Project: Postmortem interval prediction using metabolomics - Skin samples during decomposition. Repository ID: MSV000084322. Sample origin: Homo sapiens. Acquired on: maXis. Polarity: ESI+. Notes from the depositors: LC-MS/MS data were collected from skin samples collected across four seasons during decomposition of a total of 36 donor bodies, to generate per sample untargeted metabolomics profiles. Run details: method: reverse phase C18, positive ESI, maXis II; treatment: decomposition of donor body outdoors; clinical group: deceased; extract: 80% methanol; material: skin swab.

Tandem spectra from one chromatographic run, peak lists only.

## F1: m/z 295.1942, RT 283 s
{"x": [277.2095, 277.1746, 278.2116, 210.1165, 261.2206, 179.1359, 164.0774, 151.1010, 237.1492, 195.0197, 214.0548, 97.9661, 189.1098, 241.1867, 209.1022, 210.1426, 135.1142, 175.1156, 209.0651, 238.1034, 175.0675, 151.1500, 119.0931, 155.1056, 164.1154, 209.1232, 218.1532, 231.1771, 167.0860, 175.0859, 105.0379, 160.1120, 131.0505, 245.1922, 145.1012, 164.9934], "relInt": [100, 85, 42, 39, 37, 37, 35, 33, 32, 31, 30, 30, 28, 27, 26, 25, 24, 24, 24, 24, 24, 23, 23, 23, 23, 23, 23, 23, 23, 23, 22, 22, 21, 21, 20, 20]}

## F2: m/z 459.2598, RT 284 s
{"x": [441.2428, 253.1383, 227.1261, 253.1177, 423.2336, 233.0629, 245.1387, 107.0853, 443.2552, 271.1521, 254.1452, 259.1870, 211.1248, 179.1021, 364.1843, 289.1609, 423.3122, 165.0866, 145.1005, 457.2003, 191.1356, 296.0683, 95.0498, 179.1481, 223.1329, 426.3260, 163.0554, 237.1125, 125.0938, 190.0755, 261.0778, 273.1781, 397.2175, 440.3689, 443.2986, 223.1647], "relInt": [100, 75, 69, 67, 54, 48, 46, 43, 42, 34, 33, 33, 32, 30, 28, 27, 27, 25, 25, 24, 24, 24, 23, 22, 22, 22, 22, 22, 22, 22, 22, 22, 22, 22, 22, 21]}

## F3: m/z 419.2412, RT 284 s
{"x": [419.2427, 417.2469, 417.1992, 413.2237, 295.0874, 163.0740, 277.2648, 269.1137, 109.0513, 259.0089, 361.2377, 181.0495, 151.0710, 267.1686, 287.1249, 212.1042, 239.1078, 180.1010, 185.0771, 193.1457, 246.0888, 339.1229, 255.1709, 280.0977, 339.0391, 261.1121, 175.1344, 249.1463, 284.0804, 360.2669, 417.1210, 245.1086, 248.2311, 417.2831, 243.1966, 249.0374], "relInt": [100, 29, 26, 20, 18, 17, 17, 16, 16, 16, 16, 15, 15, 15, 15, 14, 14, 13, 13, 12, 12, 12, 11, 11, 11, 11, 11, 11, 11, 11, 11, 11, 11, 10, 10, 10]}

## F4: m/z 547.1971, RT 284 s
{"x": [337.1028, 338.1045, 233.0784, 337.0560, 335.2193, 293.2086, 529.3121, 314.1402, 243.1267, 186.0990, 384.1887, 227.1491, 545.3156, 389.2071, 186.0802, 319.2103, 339.0943, 475.2718, 388.1797, 218.9792, 336.9843, 224.1472, 283.0327, 187.1463, 198.0976, 429.1267, 208.2210, 281.1354, 544.3392, 126.1208, 143.1063, 225.1511, 309.1635, 393.2291, 532.3215, 229.1332], "relInt": [100, 33, 20, 15, 12, 9, 9, 8, 7, 7, 7, 6, 6, 6, 6, 5, 5, 5, 5, 5, 5, 5, 5, 5, 5, 5, 5, 5, 5, 5, 5, 5, 5, 5, 5, 4]}

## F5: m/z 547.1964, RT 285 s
{"x": [337.1036, 338.1121, 337.1546, 139.1032, 387.1973, 341.1996, 545.3267, 373.1511, 233.0718, 529.2791, 213.1120, 384.1666, 337.1950, 97.1003, 234.0703, 528.3631, 301.0875, 337.0390, 125.0920, 489.1628, 302.2933, 183.0824, 189.1256, 119.0900, 199.1171, 233.0024, 432.2715, 402.2158, 261.1246, 334.1701, 509.1324, 142.1612, 217.1022, 431.1895, 405.2475, 530.2881], "relInt": [100, 19, 14, 13, 12, 10, 10, 8, 8, 8, 8, 7, 7, 7, 7, 7, 7, 7, 7, 7, 6, 6, 6, 6, 6, 6, 6, 6, 6, 6, 6, 5, 5, 5, 5, 5]}

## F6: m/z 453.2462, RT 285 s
{"x": [453.2494, 451.2709, 163.1131, 236.1326, 331.2011, 451.2172, 233.0830, 165.1286, 400.0500, 264.1818, 227.1170, 260.1019, 278.2162, 147.1136, 277.0826, 181.1623, 251.1252, 309.1917, 437.2252, 253.1508, 415.2856, 317.1613, 319.1600, 451.3505, 260.1683, 179.0013, 258.3161, 411.0757, 212.1359, 227.1347, 167.0872, 151.1443, 161.1155, 231.1337, 331.0925, 399.2117], "relInt": [100, 14, 7, 6, 6, 6, 6, 5, 5, 5, 5, 5, 5, 4, 4, 4, 4, 4, 4, 4, 4, 4, 4, 4, 4, 4, 4, 4, 4, 3, 3, 3, 3, 3, 3, 3]}

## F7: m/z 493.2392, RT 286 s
{"x": [491.2646, 225.1541, 269.1307, 226.1065, 193.1303, 220.1176, 199.0749, 459.1217, 269.1132, 478.3047, 266.1058, 266.1205, 476.3320, 179.1051, 277.2054, 347.1313, 166.0830, 267.2006, 285.0706, 353.1801, 291.2263, 229.1452, 303.1151, 257.2013, 491.2265, 161.1122, 477.2698, 490.2073, 222.1206, 237.1016, 209.1165, 301.0286, 327.2270, 476.2806, 210.1419, 141.0577], "relInt": [100, 62, 47, 46, 41, 41, 40, 38, 37, 37, 35, 35, 35, 34, 34, 34, 34, 34, 33, 33, 32, 32, 32, 30, 30, 30, 30, 30, 29, 29, 29, 29, 29, 29, 28, 27]}

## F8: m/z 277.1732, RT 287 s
{"x": [259.2016, 95.0853, 259.1689, 109.0650, 191.1435, 195.1200, 87.0347, 105.0582, 242.1450, 259.1097, 83.0811, 193.1583, 254.0349, 190.0908, 159.1039, 241.1238, 179.1042, 217.0747, 233.1389, 122.0713, 162.1013, 260.1245, 274.1596, 274.0844, 274.1374], "relInt": [100, 83, 79, 71, 71, 52, 50, 50, 50, 50, 47, 45, 44, 39, 38, 36, 35, 35, 33, 27, 23, 17, 14, 11, 11]}

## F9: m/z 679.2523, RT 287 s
{"x": [365.1333, 337.0980, 366.1317, 338.1031, 677.3398, 249.1383, 365.1934, 351.2070, 368.2031, 353.1860, 363.1310, 383.1776, 559.3511, 676.3693, 149.1335, 193.0825, 397.1221, 335.0671, 256.1750, 323.2031, 433.2751, 302.1896, 323.1854, 365.0100, 255.1304, 659.4155, 131.0843, 336.2111, 374.2467, 165.0907, 219.1179, 577.6664, 151.0807, 199.0991, 212.0723, 91.0412], "relInt": [100, 37, 21, 10, 10, 9, 8, 7, 7, 7, 7, 7, 6, 6, 6, 6, 6, 6, 5, 5, 5, 5, 5, 5, 5, 5, 5, 5, 5, 5, 5, 5, 5, 5, 5, 5]}

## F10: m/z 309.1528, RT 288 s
{"x": [309.1524, 293.1912, 252.0774, 307.1679, 185.0948, 133.0650, 211.1393, 307.2194, 203.1027, 287.0615, 151.1465, 245.1886, 227.1584, 162.0656, 172.0562, 203.0582, 149.0629, 159.1041, 161.0402, 260.1258, 174.1282, 95.0719, 222.1673, 249.1140, 179.0890, 289.2236, 107.0584, 163.1145, 219.8623, 259.0886, 189.1108, 263.0849, 179.1091, 245.0552, 254.8723, 143.1077], "relInt": [100, 28, 25, 21, 19, 19, 18, 18, 18, 17, 17, 16, 16, 16, 16, 16, 15, 15, 15, 14, 14, 13, 13, 13, 13, 13, 12, 12, 12, 12, 12, 12, 11, 11, 11, 11]}

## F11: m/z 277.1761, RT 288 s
{"x": [277.1732, 230.1135, 173.1327, 163.0343, 95.0884, 179.0635, 189.1249, 239.0039, 219.1228, 95.0786, 261.1943, 261.2242, 144.0814, 88.0691], "relInt": [100, 29, 25, 17, 16, 15, 13, 13, 13, 12, 12, 12, 9, 5]}

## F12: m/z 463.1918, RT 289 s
{"x": [463.1960, 347.1040, 337.2015, 242.0823, 444.2761, 261.0938, 149.9818, 461.3016, 171.1301, 461.2651, 348.1109, 239.1302, 285.1803, 305.1675, 426.3378, 303.1574, 150.0410, 193.0865, 443.2736, 235.1389, 123.1138, 342.1547, 277.1525, 289.1447, 227.1385, 273.1595, 151.0567, 233.1302, 447.3095, 97.0965, 183.1437, 278.0999, 291.1304, 293.1483, 420.2231, 232.1338], "relInt": [100, 14, 6, 5, 5, 4, 4, 4, 4, 4, 4, 3, 3, 3, 3, 3, 3, 3, 3, 3, 3, 3, 3, 3, 3, 3, 3, 3, 3, 3, 3, 3, 3, 3, 3, 3]}

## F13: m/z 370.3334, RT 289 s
{"x": [184.2038, 370.3297, 189.1090, 233.0775, 337.2106, 354.2910, 127.0513, 128.1455, 185.1905, 355.2599, 133.0893, 147.0635, 181.0792, 274.0802, 308.0896, 327.0052, 242.2165, 122.9190, 127.0789, 197.1288, 287.2008, 293.2053, 242.1597, 345.0914, 335.2277, 317.2393, 341.0792, 205.1432, 191.1435, 223.1236, 301.1278, 355.1957, 220.1394, 192.1116, 368.2447, 267.1091], "relInt": [100, 57, 18, 13, 11, 11, 10, 10, 10, 10, 9, 9, 9, 9, 9, 9, 9, 8, 8, 8, 8, 8, 7, 7, 7, 6, 6, 6, 6, 6, 6, 6, 6, 6, 5, 5]}

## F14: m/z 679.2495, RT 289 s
{"x": [365.1325, 337.1023, 366.1367, 338.0937, 677.3480, 677.3948, 677.4304, 365.0697, 199.1238, 167.0874, 333.1857, 287.0523, 365.2123, 251.1873, 239.1677, 566.6611, 367.1370, 431.1755, 143.0712, 409.2053, 449.2155, 193.1195, 274.1197, 335.2162, 363.1688, 215.9724, 597.9664, 659.0269, 488.2704, 91.0408, 334.1551, 278.1468, 321.1740, 323.1888, 167.0669, 641.3270], "relInt": [100, 46, 23, 16, 11, 9, 6, 6, 6, 6, 6, 6, 6, 6, 5, 5, 5, 5, 5, 5, 5, 5, 5, 5, 5, 5, 5, 5, 4, 4, 4, 4, 4, 4, 4, 4]}

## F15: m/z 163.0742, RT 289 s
{"x": [105.0333], "relInt": [100]}

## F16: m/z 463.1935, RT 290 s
{"x": [463.1990, 215.1437, 181.1576, 279.1576, 245.1454, 461.2105, 183.1017, 287.2076, 461.2383, 247.1546, 312.0576, 105.0280, 319.1771, 323.1357, 243.0700, 341.1552, 447.2801, 101.0568, 290.1729, 205.1226, 217.1313, 277.1194, 344.2803, 201.1297, 173.0652, 254.1824, 333.1978, 129.0405, 287.1345, 147.0101, 394.1426, 441.2938, 97.1028, 197.0819, 415.2872, 444.2614], "relInt": [100, 12, 12, 11, 10, 10, 10, 10, 9, 9, 9, 9, 9, 9, 8, 8, 8, 8, 8, 8, 8, 8, 8, 8, 8, 7, 7, 7, 7, 7, 7, 7, 7, 7, 7, 7]}

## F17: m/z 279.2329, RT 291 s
{"x": [279.2357, 139.0725, 107.0895, 109.1038, 149.0999, 181.1289, 133.0970, 155.0974, 85.0948, 137.1315, 247.2517, 260.1587, 261.2346, 123.1157, 149.0322, 139.0935, 113.0878, 233.2169, 135.1359, 134.1006, 95.0836, 219.1620, 233.1331, 151.1364, 183.1163, 212.1703, 139.1065, 277.1944, 121.0283, 164.0882, 147.0937, 165.0903, 205.1054, 83.0897, 167.1403, 131.0885], "relInt": [100, 15, 15, 15, 15, 14, 14, 13, 13, 13, 12, 12, 12, 12, 12, 11, 11, 11, 10, 10, 10, 10, 10, 9, 9, 9, 9, 9, 8, 8, 8, 8, 8, 8, 8, 7]}

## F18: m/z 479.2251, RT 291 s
{"x": [233.0780, 234.0776, 269.1398, 460.2224, 233.0266, 270.1411, 165.1351, 461.1804, 269.0746, 477.1969, 163.0735, 107.0845, 285.1974, 109.0638, 419.2735, 173.1045, 447.2657, 240.0822, 245.0651, 269.1147, 95.0721, 113.0996, 248.2007, 329.1658, 443.2789, 448.3214, 477.2809, 304.0714, 322.2036, 479.2258, 283.1262, 236.1844, 277.1795, 435.0809, 167.0700, 239.1428], "relInt": [100, 16, 12, 8, 7, 6, 6, 6, 5, 5, 5, 5, 5, 5, 5, 4, 4, 4, 4, 4, 4, 4, 4, 4, 4, 4, 4, 4, 4, 4, 4, 4, 4, 4, 4, 3]}

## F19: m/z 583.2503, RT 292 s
{"x": [337.1051, 338.1068, 267.1609, 269.1335, 337.2331, 339.1071, 581.3627, 581.3090, 335.1940, 335.2180, 581.2700, 211.0540, 337.1766, 340.1177, 225.1305, 520.9764, 238.1373, 317.1805, 335.0667, 337.0164, 269.0822, 307.1240, 350.2480, 339.2162, 580.3234, 177.0657, 540.1551, 471.0793, 175.0826, 334.2343, 243.1159, 565.3384, 321.2034, 95.0863, 138.1002, 141.1012], "relInt": [100, 28, 17, 14, 10, 10, 7, 7, 6, 6, 6, 4, 4, 4, 4, 4, 4, 4, 4, 4, 4, 4, 4, 4, 4, 4, 4, 4, 3, 3, 3, 3, 3, 3, 3, 3]}

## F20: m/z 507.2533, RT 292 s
{"x": [261.1097, 262.1077, 505.2814, 505.3109, 261.0404, 99.0855, 269.1427, 337.1105, 227.1307, 148.0770, 345.2184, 119.0800, 175.0795, 270.1465, 387.2545, 267.0634, 457.3165, 401.2609, 465.9797, 372.1256, 228.0753, 282.2125, 488.3255, 287.1241, 333.1698, 393.1407, 391.0688, 107.0599, 203.1089, 389.2483, 490.2879, 268.0268, 217.1408, 269.1746, 428.2170, 504.2906], "relInt": [100, 13, 10, 9, 8, 7, 7, 7, 6, 6, 6, 5, 5, 5, 5, 5, 5, 5, 5, 5, 5, 5, 5, 4, 4, 4, 4, 4, 4, 4, 4, 4, 4, 4, 4, 4]}

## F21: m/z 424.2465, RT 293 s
{"x": [283.2164, 406.2238, 363.1846, 163.0719, 95.0785, 175.1532, 331.2236, 131.0898, 283.2505, 246.1516, 293.1100, 421.2484, 225.1108, 250.1606, 278.0537, 311.1954, 187.1497, 215.0990, 321.2878, 165.1297, 185.0848, 216.0208, 248.0914, 252.2325, 273.0604, 371.2574, 391.2275, 265.1404, 147.0571, 169.0786, 184.0626, 326.2006, 133.1063, 240.0961, 261.0983, 279.1851], "relInt": [100, 52, 32, 30, 30, 29, 27, 24, 23, 22, 21, 21, 20, 20, 20, 20, 19, 18, 18, 18, 18, 17, 17, 17, 17, 17, 17, 17, 17, 17, 17, 17, 16, 15, 15, 15]}

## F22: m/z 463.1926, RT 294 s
{"x": [341.1662, 461.2310, 249.1891, 257.1883, 461.3260, 106.0321, 159.1187, 315.2261, 261.1163, 168.0773, 261.1920, 278.1783, 211.0952, 231.2231, 166.0943, 137.0341, 461.1937, 139.0931, 345.1806, 359.0332, 461.2885, 240.9741, 268.1623, 184.0592, 446.2517, 311.2215, 343.2597, 264.1495, 368.2034, 445.2928, 236.0861, 323.1900, 425.2465, 191.0532, 212.1268, 444.2592], "relInt": [100, 97, 87, 83, 82, 68, 68, 68, 66, 64, 63, 62, 60, 57, 56, 53, 53, 52, 52, 52, 51, 50, 50, 49, 49, 48, 48, 47, 47, 47, 46, 46, 46, 44, 44, 44]}

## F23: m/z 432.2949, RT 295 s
{"x": [432.2949, 136.0567, 261.1088, 211.1339, 137.0402, 233.2244, 430.2924, 99.0834, 241.0193, 393.1873, 413.2222, 391.0286, 278.1247, 349.2281, 233.1273, 295.1778, 220.1303, 261.2213, 245.1438, 335.2639, 340.2429, 227.1311, 180.0971, 269.1502, 90.0128, 182.0134, 244.1660, 396.1717, 430.7912, 193.1143, 191.1205, 217.0737, 123.1172, 207.0979, 247.1102, 319.1689], "relInt": [100, 80, 62, 52, 50, 50, 50, 50, 50, 50, 47, 46, 44, 44, 44, 43, 40, 40, 39, 39, 39, 38, 38, 38, 36, 36, 36, 36, 36, 35, 33, 33, 32, 32, 32, 32]}

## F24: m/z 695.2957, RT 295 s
{"x": [253.1609, 635.2558, 575.2479, 636.2735, 382.2024, 169.0963, 635.2162, 181.1031, 365.1463, 516.2291, 351.2188, 235.1452, 383.2031, 153.0621, 230.0382, 640.4193, 619.3673, 313.1828, 675.3596, 214.1763, 576.2435, 119.0880, 191.1161, 337.1126, 637.2922, 261.1763, 289.0969, 307.1183, 379.0159, 341.1851, 281.1317, 693.3076, 693.3799, 254.1527, 336.1484, 344.1532], "relInt": [100, 57, 37, 32, 31, 30, 27, 25, 25, 24, 24, 23, 22, 20, 20, 20, 20, 19, 19, 19, 19, 18, 18, 18, 18, 17, 17, 16, 16, 16, 15, 15, 15, 15, 15, 15]}

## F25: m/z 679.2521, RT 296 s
{"x": [365.1348, 337.1036, 366.1429, 338.1051, 335.0824, 367.1439, 335.1943, 365.0385, 323.2021, 339.1070, 184.0627, 560.4109, 367.2868, 349.1570, 677.3983, 661.3734, 336.0895, 370.0916, 677.3558, 252.1407, 677.4379, 191.1102, 367.2150, 208.1467, 589.3453, 340.2774, 151.0322, 227.1287, 337.0587, 373.2009, 230.1597, 341.1418, 509.2097, 321.2635, 336.1920, 155.0813], "relInt": [100, 43, 28, 11, 9, 9, 7, 6, 6, 6, 6, 6, 6, 5, 5, 5, 5, 5, 5, 4, 4, 4, 4, 4, 4, 4, 4, 4, 4, 4, 4, 4, 4, 4, 4, 4]}

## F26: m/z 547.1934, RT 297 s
{"x": [337.1074, 338.1085, 233.0639, 339.1720, 545.2255, 545.3577, 339.1121, 163.0649, 267.1258, 335.1547, 250.9214, 545.3133, 529.2983, 511.3444, 191.1495, 335.0844, 97.0727, 163.1094, 159.0964, 123.0793, 214.1088, 245.1514, 246.9190, 415.3141, 361.2171, 293.1111, 184.0700, 363.2191, 336.9465, 425.1960, 274.0486, 489.1730, 544.2665, 199.1451, 227.0816, 165.0883], "relInt": [100, 23, 13, 12, 11, 11, 11, 8, 7, 7, 7, 7, 7, 7, 7, 7, 6, 6, 6, 6, 6, 6, 6, 6, 5, 5, 5, 5, 5, 5, 5, 5, 5, 5, 5, 5]}

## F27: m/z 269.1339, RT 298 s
{"x": [269.1369, 267.1604, 216.1794, 167.1104, 155.1137, 171.0971, 121.0565, 211.0844, 253.1774, 190.1835, 210.1819, 223.1390, 105.0325, 177.0975, 207.1420, 252.1564, 266.1360, 155.1669, 251.1951], "relInt": [100, 18, 18, 17, 17, 17, 14, 11, 11, 11, 10, 10, 9, 8, 8, 8, 7, 6, 3]}

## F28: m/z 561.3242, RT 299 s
{"x": [561.3173, 559.3286, 373.2232, 261.1134, 525.2997, 227.1320, 233.0728, 401.2165, 353.1887, 543.3012, 310.2394, 333.2067, 543.3403, 191.1246, 111.0799, 179.0073, 231.1300, 259.1684, 415.2296, 349.2007, 237.1533, 387.2379, 337.0842, 460.2224, 179.0910, 189.1129, 207.1485, 439.2031, 353.1611, 348.1481, 193.1342, 302.0455, 364.2100, 419.0985, 469.3236, 211.1253], "relInt": [100, 61, 59, 56, 54, 47, 43, 41, 38, 34, 33, 30, 30, 28, 27, 26, 25, 25, 25, 25, 24, 24, 24, 23, 22, 22, 22, 22, 21, 21, 20, 20, 20, 20, 20, 19]}

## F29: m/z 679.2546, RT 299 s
{"x": [365.1374, 337.1049, 366.1346, 677.3697, 338.1124, 365.2026, 405.2218, 337.1593, 283.0309, 246.1911, 363.1898, 257.1791, 173.1273, 244.1652, 274.2283, 335.2172, 367.1814, 225.1212, 383.1900, 277.2154, 319.2125, 677.2488, 186.1037, 400.2217, 259.1728, 339.2345, 209.0774, 193.1640, 245.1349, 357.2083, 362.1862, 435.2879, 619.3326, 171.1036, 415.2161, 165.1279], "relInt": [100, 63, 23, 11, 11, 7, 6, 6, 5, 5, 5, 5, 5, 5, 5, 5, 5, 4, 4, 4, 4, 4, 4, 4, 4, 4, 4, 4, 4, 4, 4, 4, 4, 4, 4, 4]}

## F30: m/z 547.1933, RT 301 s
{"x": [337.1057, 307.0937, 338.1136, 233.0838, 545.3534, 337.0453, 339.1091, 259.1774, 415.2429, 241.0998, 167.0934, 261.1006, 545.3021, 105.0273, 210.1564, 509.7449, 250.1448, 545.2616, 308.0813, 545.3981, 193.1249, 229.1443, 245.0634, 428.1926, 189.0806, 289.1193, 243.1545, 223.1603, 486.2869, 269.1747, 179.1190, 509.3685, 515.3628, 95.0888, 235.2237, 374.1743], "relInt": [100, 77, 45, 30, 30, 23, 19, 17, 16, 13, 12, 12, 11, 11, 11, 10, 10, 10, 9, 9, 9, 9, 9, 9, 9, 9, 9, 8, 8, 8, 8, 8, 8, 8, 8, 8]}

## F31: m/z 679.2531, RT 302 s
{"x": [365.1349, 337.1019, 366.1311, 338.1088, 335.2204, 677.3553, 335.1855, 363.1822, 338.0616, 676.4448, 547.2540, 210.1178, 311.1031, 677.4194, 272.1613, 187.1438, 403.1912, 132.0975, 433.2844, 553.3160, 439.2700, 337.0121, 247.1524, 337.2154, 220.1808, 240.9914, 261.0395, 268.0910, 305.1067, 251.1553, 353.9274, 367.1660, 416.2524, 327.2691, 179.0914, 396.2094], "relInt": [100, 55, 26, 15, 11, 10, 9, 7, 7, 7, 7, 6, 6, 6, 6, 6, 6, 6, 6, 6, 6, 6, 5, 5, 5, 5, 5, 5, 5, 5, 5, 5, 5, 5, 5, 5]}

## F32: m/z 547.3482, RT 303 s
{"x": [337.1033, 547.3429, 337.0731, 338.1084, 387.2414, 233.0718, 360.2430, 338.0549, 545.2900, 359.2415, 261.0977, 545.3262, 329.1770, 529.3380, 203.1348, 529.2576, 337.1810, 95.0462, 311.0380, 125.1001, 184.9516, 193.0566, 528.2964, 384.2473, 178.1288, 337.2425, 175.1067, 369.2133, 511.3561, 97.0621, 241.0815, 369.2414, 185.1217, 308.0968, 403.2361, 188.1373], "relInt": [100, 61, 57, 48, 31, 25, 19, 16, 16, 15, 14, 14, 12, 12, 11, 11, 11, 10, 10, 10, 10, 10, 10, 9, 9, 9, 9, 9, 9, 8, 8, 8, 8, 8, 8, 8]}

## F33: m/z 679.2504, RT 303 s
{"x": [365.1336, 337.1031, 366.1390, 338.1124, 367.1463, 164.0845, 149.0641, 337.1597, 645.3460, 181.0751, 184.0670, 201.1252, 675.3738, 409.1412, 283.0957, 493.3371, 208.1210, 619.3229, 530.3268, 264.1896, 155.0534, 363.2111, 459.2629, 471.2655, 677.3737, 115.0709, 227.1421, 365.0310, 640.9437, 195.1159, 337.2393, 381.2140, 161.1058, 366.2270, 391.2386, 397.2233], "relInt": [100, 49, 15, 13, 12, 10, 7, 7, 5, 5, 5, 5, 5, 4, 4, 4, 4, 4, 4, 4, 4, 4, 4, 4, 4, 4, 4, 4, 4, 4, 4, 4, 4, 4, 4, 4]}

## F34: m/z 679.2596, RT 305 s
{"x": [365.1347, 337.1013, 366.1430, 338.0987, 335.2225, 295.2386, 283.1535, 676.3672, 91.0565, 369.2221, 184.1248, 133.1029, 163.1098, 367.1428, 437.1911, 676.4353, 335.0857, 440.2190, 446.3008, 660.3429, 409.2491, 677.3282, 158.0906, 249.1065, 677.3550, 333.2002, 538.3106, 338.2350, 477.3036, 177.0976, 178.1100, 218.9903, 519.2105, 531.2957, 167.0571, 297.1807], "relInt": [100, 56, 25, 10, 7, 6, 6, 5, 5, 5, 5, 5, 4, 4, 4, 4, 4, 4, 4, 4, 4, 4, 4, 4, 4, 4, 4, 4, 4, 3, 3, 3, 3, 3, 3, 3]}

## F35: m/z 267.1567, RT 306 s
{"x": [267.1530, 141.0931, 222.1860, 158.9434, 165.1240, 237.2159, 249.2071, 206.1518, 249.1765, 240.1054, 233.1398, 250.2188, 243.0238], "relInt": [100, 17, 17, 15, 15, 15, 13, 12, 11, 9, 9, 7, 6]}

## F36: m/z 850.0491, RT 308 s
{"x": [808.0011, 809.0059, 299.9244, 348.9616, 675.9761, 248.9080, 465.2280, 675.9157, 311.1770, 523.9494, 245.9235, 445.2505, 248.1651, 421.2015, 234.9709, 276.0409, 533.2578, 225.1601, 429.9720, 848.3052, 225.1357, 635.9713, 203.1038, 236.9648, 247.1711, 271.1271, 661.3220, 360.9731, 373.1414, 411.2087, 543.9594, 686.2442, 123.0826, 365.1067, 269.9456, 576.3792], "relInt": [100, 11, 10, 10, 9, 9, 8, 7, 7, 7, 7, 7, 7, 7, 7, 7, 7, 6, 6, 6, 6, 6, 6, 6, 6, 6, 6, 6, 6, 6, 6, 6, 6, 6, 6, 6]}

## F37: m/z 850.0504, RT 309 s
{"x": [808.0060, 850.0382, 807.9495, 675.9836, 807.8830, 184.0732, 481.2743, 245.1337, 808.9825, 809.0118, 693.9826, 419.2912, 485.0089, 808.8573, 315.1938, 227.9383, 233.1260, 688.0648, 307.1829, 338.1778, 524.2887, 173.1058, 249.1113, 393.2105, 123.0690, 206.0992, 391.2921, 847.5082, 119.0989, 165.0624, 169.0920, 207.1257, 267.0872, 277.1681, 357.9221, 431.2455], "relInt": [100, 72, 55, 29, 22, 15, 14, 13, 13, 13, 12, 11, 11, 11, 11, 10, 10, 10, 10, 10, 10, 10, 10, 10, 9, 9, 9, 9, 9, 9, 9, 9, 9, 9, 9, 9]}

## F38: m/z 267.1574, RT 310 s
{"x": [207.1213, 181.1308, 194.1226, 233.1911, 189.1306, 208.1490, 83.0434, 231.1703, 183.1392, 109.0899, 248.1567, 222.1328, 220.9730, 155.1038, 265.2429, 265.2625, 199.0042], "relInt": [100, 88, 87, 85, 81, 77, 73, 68, 64, 61, 61, 60, 55, 52, 52, 43, 17]}

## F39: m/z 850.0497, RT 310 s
{"x": [808.0060, 808.9695, 809.0098, 675.9772, 523.9660, 91.0578, 437.1881, 359.9251, 807.8931, 487.3297, 245.1396, 451.9521, 411.9168, 606.2985, 184.0628, 335.1285, 227.1410, 423.2759, 277.0748, 543.9603, 206.1516, 538.2532, 239.1037, 544.9434, 254.1387, 303.1023, 229.9563, 389.1752, 623.2712, 385.2206, 681.4149, 299.9302, 152.0714, 416.9644, 175.1091, 319.9365], "relInt": [100, 19, 18, 15, 13, 12, 12, 11, 11, 10, 10, 10, 9, 9, 9, 9, 9, 9, 9, 9, 8, 8, 8, 8, 8, 8, 7, 7, 7, 7, 7, 7, 7, 7, 7, 7]}

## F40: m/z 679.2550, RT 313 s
{"x": [365.1366, 337.1026, 366.1348, 338.1126, 365.0749, 597.9465, 227.1336, 677.4177, 193.0801, 423.1659, 105.1205, 366.3671, 518.2012, 271.0875, 334.2006, 437.1663, 245.9373, 363.1373, 247.1852, 195.1449, 379.0730, 365.2370, 95.0874, 184.0812, 415.1697, 281.1382, 391.0471, 418.2476, 442.1459, 470.2300, 471.2130, 527.2864, 353.1584, 645.4034, 677.4512, 308.0816], "relInt": [100, 45, 25, 12, 10, 8, 6, 6, 5, 5, 5, 5, 5, 5, 5, 5, 4, 4, 4, 4, 4, 4, 4, 4, 4, 4, 4, 4, 4, 4, 4, 4, 4, 4, 4, 4]}
